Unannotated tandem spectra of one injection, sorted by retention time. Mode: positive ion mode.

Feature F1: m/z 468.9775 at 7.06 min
major (>10%): 174.067 468.977 | minor (<10%): 169.013 175.075 176.078 186.015 300.971 324.062 326.951 342.072 395.159

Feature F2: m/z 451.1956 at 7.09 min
major (>10%): 451.200 | minor (<10%): 123.080 135.080 143.117 165.090 181.085 193.085 205.085 217.085 243.137 253.121 271.131 285.112 285.147 288.289 295.131 299.126 299.163 313.106 313.142 317.137 327.157 331.152 341.136 355.152 359.147 373.161 373.198 375.139 377.158 391.134 391.173 407.161 419.129 419.172 433.181

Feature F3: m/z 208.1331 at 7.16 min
major (>10%): 208.136 | minor (<10%): 108.984 127.121 136.030 148.074 148.083 148.119 150.098 160.030 166.130 184.030 188.025 192.019 193.100 196.030

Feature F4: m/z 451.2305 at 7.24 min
major (>10%): 451.234 | minor (<10%): 341.136 359.146 391.177 395.168 407.205 419.173 420.149 423.208 433.185

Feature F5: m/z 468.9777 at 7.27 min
major (>10%): 174.067 468.977 | minor (<10%): 169.013 175.075 186.016 300.971 326.949 342.073

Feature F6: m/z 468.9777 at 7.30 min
major (>10%): 174.067 468.977 | minor (<10%): 169.013 175.075 186.015 300.970 324.062 326.950 327.050 342.072 437.070

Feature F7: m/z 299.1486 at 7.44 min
major (>10%): 165.090 169.049 179.033 179.106 183.065 189.090 193.085 205.122 207.101 211.059 211.112 221.116 225.091 225.111 225.127 229.068 235.095 239.071 239.107 239.143 243.083 249.110 253.123 253.159 257.115 257.152 267.142 271.131 271.168 281.116 281.154 | minor (<10%): 149.096 197.095 197.130 267.103 271.092

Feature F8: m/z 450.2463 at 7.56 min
major (>10%): 450.251 | minor (<10%): 55.978 56.901 84.967 96.060 126.128 143.117 150.806 188.787 196.168 204.066 215.140 251.176 266.123 304.283 316.157 358.167 361.119 373.200 376.178 387.181 390.159 390.245 418.184 431.995

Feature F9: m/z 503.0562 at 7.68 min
major (>10%): 107.048 107.085 119.085 121.100 123.080 135.079 147.116 151.075 155.068 159.080 167.069 175.074 177.090 189.090 191.106 195.116 205.084 227.106 229.122 231.137 235.132 241.122 245.117 269.117 276.880 285.144 287.127 288.269 331.116 358.141 411.178 425.190 453.193 459.195 471.199 485.208

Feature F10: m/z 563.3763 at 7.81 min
major (>10%): 563.374 | minor (<10%): 140.106 141.110 184.072 191.070 528.327 531.176 545.359

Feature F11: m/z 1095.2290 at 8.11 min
major (>10%): 283.042 297.057 301.052 413.068 427.083 431.079 543.093 557.109 561.104 673.112 687.135 691.132 817.161 1095.232 | minor (<10%): 192.022 314.335 558.112 562.105 688.130 692.127 821.144 947.163

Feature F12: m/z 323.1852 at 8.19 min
major (>10%): 165.091 207.101 235.096 263.164 267.122 291.159 323.186 | minor (<10%): 115.039 179.106 189.091 193.086 217.085 245.153 273.148 305.175

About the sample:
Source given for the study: environmental samples
Instrument: LTQ Orbitrap Elite
Sample: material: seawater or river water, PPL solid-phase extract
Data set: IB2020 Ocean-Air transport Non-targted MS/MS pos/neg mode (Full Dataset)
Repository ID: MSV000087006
